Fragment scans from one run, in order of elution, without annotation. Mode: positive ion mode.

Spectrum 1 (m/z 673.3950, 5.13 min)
#	Ion m/z	Abundance
1	59.0608	238
2	184.0733	1000
3	283.2141	260
4	615.5173	640
5	656.4683	793

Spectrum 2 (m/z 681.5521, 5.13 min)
#	Ion m/z	Abundance
1	468.4771	15
2	474.4630	17
3	492.4766	16
4	498.4851	116
5	509.1947	18
6	608.4095	9
7	621.3095	55
8	622.4766	206
9	681.5520	1000

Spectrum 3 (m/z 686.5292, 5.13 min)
#	Ion m/z	Abundance
1	149.0215	214
2	167.0329	54
3	184.0714	231
4	205.0826	71
5	279.1572	215
6	391.2834	638
7	514.4595	178
8	638.4557	349
9	675.5380	1000
10	686.5263	322

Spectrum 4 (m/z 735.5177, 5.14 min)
#	Ion m/z	Abundance
1	184.0732	163
2	185.0776	54
3	617.1766	106
4	676.4745	64
5	676.5460	121
6	677.5504	1000
7	697.5306	95
8	705.5071	61

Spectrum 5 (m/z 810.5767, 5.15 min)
#	Ion m/z	Abundance
1	184.0715	132
2	697.5363	40
3	750.4716	38
4	752.5226	646
5	810.5809	1000

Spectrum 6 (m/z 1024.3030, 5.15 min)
#	Ion m/z	Abundance
1	184.0703	77
2	638.4345	63
3	638.4653	70
4	639.4554	28
5	675.5457	666
6	676.5456	258
7	677.5499	29
8	697.5242	485
9	697.5681	44
10	698.5100	188
11	778.5605	46
12	962.4764	68
13	1006.7094	53
14	1007.5022	53
15	1024.2999	1000

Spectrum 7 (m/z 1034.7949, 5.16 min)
#	Ion m/z	Abundance
1	514.4592	95
2	638.4519	164
3	639.4630	50
4	644.3089	66
5	697.5283	1000
6	1034.7927	913

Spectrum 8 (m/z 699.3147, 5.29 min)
#	Ion m/z	Abundance
1	184.0749	706
2	516.4741	543
3	522.1474	115
4	601.5281	370
5	639.1652	445
6	640.4680	1000
7	640.5114	191
8	654.4397	193
9	657.1993	258
10	675.5180	588
11	682.4247	131
12	697.5223	299

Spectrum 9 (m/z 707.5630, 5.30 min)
#	Ion m/z	Abundance
1	494.4961	14
2	500.4852	15
3	524.4996	102
4	648.4902	236
5	707.5684	1000

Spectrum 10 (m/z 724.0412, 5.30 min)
#	Ion m/z	Abundance
1	540.4753	745
2	541.4770	292
3	664.4664	1000
4	665.4756	393
5	724.0458	164

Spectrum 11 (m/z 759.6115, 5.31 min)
#	Ion m/z	Abundance
1	184.0731	218
2	701.5615	1000
3	759.6059	234

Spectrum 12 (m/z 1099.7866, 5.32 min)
#	Ion m/z	Abundance
1	540.4783	42
2	664.4702	64
3	664.4922	29
4	723.5432	540
5	724.5397	105
6	863.4836	25
7	1099.7958	1000

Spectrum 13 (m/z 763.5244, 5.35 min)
#	Ion m/z	Abundance
1	111.0918	44
2	184.0728	186
3	704.5172	99
4	705.5276	1000
5	723.5411	57
6	724.5441	44

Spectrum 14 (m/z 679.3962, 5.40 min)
#	Ion m/z	Abundance
1	59.0625	315
2	184.0722	1000
3	185.0761	292
4	186.0771	117
5	621.3457	140

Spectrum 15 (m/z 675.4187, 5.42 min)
#	Ion m/z	Abundance
1	184.0728	330
2	617.1908	17
3	675.4233	1000

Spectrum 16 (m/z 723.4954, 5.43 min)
#	Ion m/z	Abundance
1	540.4753	641
2	664.4695	1000

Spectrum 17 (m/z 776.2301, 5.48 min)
#	Ion m/z	Abundance
1	184.0728	46
2	207.0335	15
3	223.0641	48
4	266.9991	40
5	281.0508	130
6	297.0820	49
7	341.0190	114
8	355.0704	308
9	371.1014	360
10	389.1100	25
11	415.0377	21
12	429.0883	186
13	445.1197	209
14	503.1075	140
15	519.1387	42
16	593.4554	23
17	717.4471	27
18	741.1915	180
19	776.2334	1000

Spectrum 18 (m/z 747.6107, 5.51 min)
#	Ion m/z	Abundance
1	184.0729	295
2	689.5597	1000
3	747.6032	542

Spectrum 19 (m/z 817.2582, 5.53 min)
#	Ion m/z	Abundance
1	59.0640	46
2	179.1080	62
3	184.0709	43
4	219.1734	136
5	424.2376	22
6	470.2277	47
7	490.3038	107
8	491.2993	75
9	558.4960	34
10	582.3390	69
11	632.3397	27
12	688.4097	113
13	730.4958	29
14	730.5411	416
15	744.4758	39
16	754.5121	20
17	758.5573	20
18	758.5863	30
19	759.5413	79
20	759.5775	84
21	759.6022	20
22	800.5069	74
23	800.5355	139
24	817.2534	1000

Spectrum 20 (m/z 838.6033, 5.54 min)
#	Ion m/z	Abundance
1	184.0722	93
2	780.5523	1000
3	838.6085	283

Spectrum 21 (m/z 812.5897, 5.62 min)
#	Ion m/z	Abundance
1	184.0728	129
2	754.5383	1000
3	812.5923	526

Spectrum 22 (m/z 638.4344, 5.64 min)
#	Ion m/z	Abundance
1	88.1132	63
2	453.1178	50
3	509.1849	205
4	565.2523	169
5	621.3109	1000
6	638.4349	308

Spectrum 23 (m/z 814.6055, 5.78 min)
#	Ion m/z	Abundance
1	184.0730	109
2	756.5552	1000
3	814.6066	245

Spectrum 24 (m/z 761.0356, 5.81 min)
#	Ion m/z	Abundance
1	184.0725	191
2	524.3124	43
3	703.5690	1000
4	761.0352	824

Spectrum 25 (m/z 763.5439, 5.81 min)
#	Ion m/z	Abundance
1	184.0734	153
2	185.0764	62
3	622.5026	50
4	704.5880	127
5	705.5765	1000
6	725.5510	69
7	733.5367	46
8	763.5397	269

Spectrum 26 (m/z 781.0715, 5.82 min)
#	Ion m/z	Abundance
1	184.0729	1000
2	185.0753	65

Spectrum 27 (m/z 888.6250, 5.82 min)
#	Ion m/z	Abundance
1	184.0723	98
2	627.5352	61
3	628.5355	253
4	830.5702	1000
5	888.6174	370

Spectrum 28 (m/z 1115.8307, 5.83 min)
#	Ion m/z	Abundance
1	666.4561	38
2	666.4971	28
3	725.5510	603
4	726.5642	370
5	802.5233	36
6	803.5250	58
7	1115.8341	1000

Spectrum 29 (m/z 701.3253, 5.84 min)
#	Ion m/z	Abundance
1	184.0725	1000
2	683.5467	63

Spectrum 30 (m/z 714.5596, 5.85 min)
#	Ion m/z	Abundance
1	184.0730	322
2	542.4940	155
3	573.4880	593
4	666.4857	294
5	703.5761	1000

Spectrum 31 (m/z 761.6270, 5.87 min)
#	Ion m/z	Abundance
1	184.0731	222
2	703.5748	1000
3	761.6211	265

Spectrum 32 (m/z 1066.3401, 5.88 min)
#	Ion m/z	Abundance
1	184.0711	166
2	666.4777	77
3	703.5718	1000
4	704.5796	483
5	725.5513	613
6	726.5587	299
7	1066.3445	936

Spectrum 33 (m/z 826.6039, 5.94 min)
#	Ion m/z	Abundance
1	184.0731	164
2	768.5545	1000
3	826.5952	947

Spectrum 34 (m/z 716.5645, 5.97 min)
#	Ion m/z	Abundance
1	184.0731	155
2	264.2699	78
3	506.4932	28
4	518.4927	140
5	536.4997	199
6	554.5154	29
7	573.4891	20
8	574.5026	19
9	575.4963	141
10	698.5583	455
11	716.5629	1000

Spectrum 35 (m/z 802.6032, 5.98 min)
#	Ion m/z	Abundance
1	184.0728	141
2	219.1722	58
3	619.4706	276
4	743.4628	342
5	744.5542	1000

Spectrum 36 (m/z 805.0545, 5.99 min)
#	Ion m/z	Abundance
1	146.9813	104
2	184.0735	149
3	599.5032	175
4	600.5106	78
5	621.4836	987
6	622.4893	436
7	745.4749	1000
8	746.4827	541
9	746.5582	66
10	805.0425	280

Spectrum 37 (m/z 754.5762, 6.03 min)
#	Ion m/z	Abundance
1	146.9808	104
2	549.4893	222
3	571.4702	685
4	695.4645	1000
5	752.1270	51

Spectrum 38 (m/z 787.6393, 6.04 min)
#	Ion m/z	Abundance
1	184.0730	202
2	729.5916	1000

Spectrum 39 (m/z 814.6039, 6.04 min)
#	Ion m/z	Abundance
1	184.0734	154
2	756.5563	1000

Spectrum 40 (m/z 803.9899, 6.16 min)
#	Ion m/z	Abundance
1	184.0727	596
2	185.0758	66
3	621.4821	259
4	745.4756	258
5	782.5662	864
6	783.5684	1000
7	784.5757	358

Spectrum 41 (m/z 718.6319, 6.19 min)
#	Ion m/z	Abundance
1	184.0730	1000
2	185.0763	302
3	700.5811	87

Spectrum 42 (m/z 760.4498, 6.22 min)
#	Ion m/z	Abundance
1	125.0000	67
2	184.0729	1000
3	185.0759	535
4	186.0777	290
5	758.1526	104

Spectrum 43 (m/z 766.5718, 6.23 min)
#	Ion m/z	Abundance
1	184.0727	139
2	581.5419	22
3	623.5050	41
4	624.5067	60
5	625.5100	483
6	758.5697	47
7	766.5641	1000

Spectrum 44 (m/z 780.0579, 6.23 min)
#	Ion m/z	Abundance
1	184.0728	361
2	597.4847	157
3	721.4751	180
4	758.5695	569
5	759.5687	1000
6	760.5789	403

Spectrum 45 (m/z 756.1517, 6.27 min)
#	Ion m/z	Abundance
1	184.0731	1000
2	185.0743	45

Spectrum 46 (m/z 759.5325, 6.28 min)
#	Ion m/z	Abundance
1	86.0981	47
2	125.0005	110
3	184.0733	1000
4	184.8570	51
5	184.9629	62
6	185.0757	400
7	497.3441	52
8	757.1532	195

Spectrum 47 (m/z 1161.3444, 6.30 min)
#	Ion m/z	Abundance
1	184.0735	169
2	721.4765	169
3	758.5647	943
4	759.5753	420
5	760.5670	64
6	780.5524	1000
7	781.5510	604
8	782.5639	747
9	783.5705	282
10	784.5762	190
11	804.5523	344
12	805.5544	294
13	806.5659	296
14	808.5818	175
15	1161.3383	955

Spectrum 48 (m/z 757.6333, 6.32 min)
#	Ion m/z	Abundance
1	184.0727	1000
2	185.0757	76

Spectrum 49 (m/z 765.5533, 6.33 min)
#	Ion m/z	Abundance
1	579.5349	110
2	580.5374	993
3	623.5034	69
4	624.5059	1000

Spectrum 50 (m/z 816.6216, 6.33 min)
#	Ion m/z	Abundance
1	184.0734	129
2	758.5701	1000
3	816.6136	335

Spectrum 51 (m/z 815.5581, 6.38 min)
#	Ion m/z	Abundance
1	184.0725	125
2	219.1752	7
3	451.3171	12
4	478.3483	9
5	502.3296	31
6	504.3422	47
7	526.3120	11
8	526.3351	17
9	601.5054	12
10	625.4988	11
11	629.5489	7
12	630.5466	49
13	632.5054	12
14	674.4194	11
15	688.2867	11
16	712.4340	13
17	755.4533	32
18	755.4743	13
19	755.5256	8
20	756.5054	34
21	757.5569	12
22	757.6025	7
23	758.5785	16
24	784.5825	77
25	798.5439	8
26	806.5630	16
27	808.5908	16
28	815.5632	1000

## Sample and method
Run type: pooled QC
Method: reversed-phase LC-MS positive mode QTOF
Study: Metabolomics Workbench ST000743 - GNPS - Metabolomics of bariatric weight loss
MassIVE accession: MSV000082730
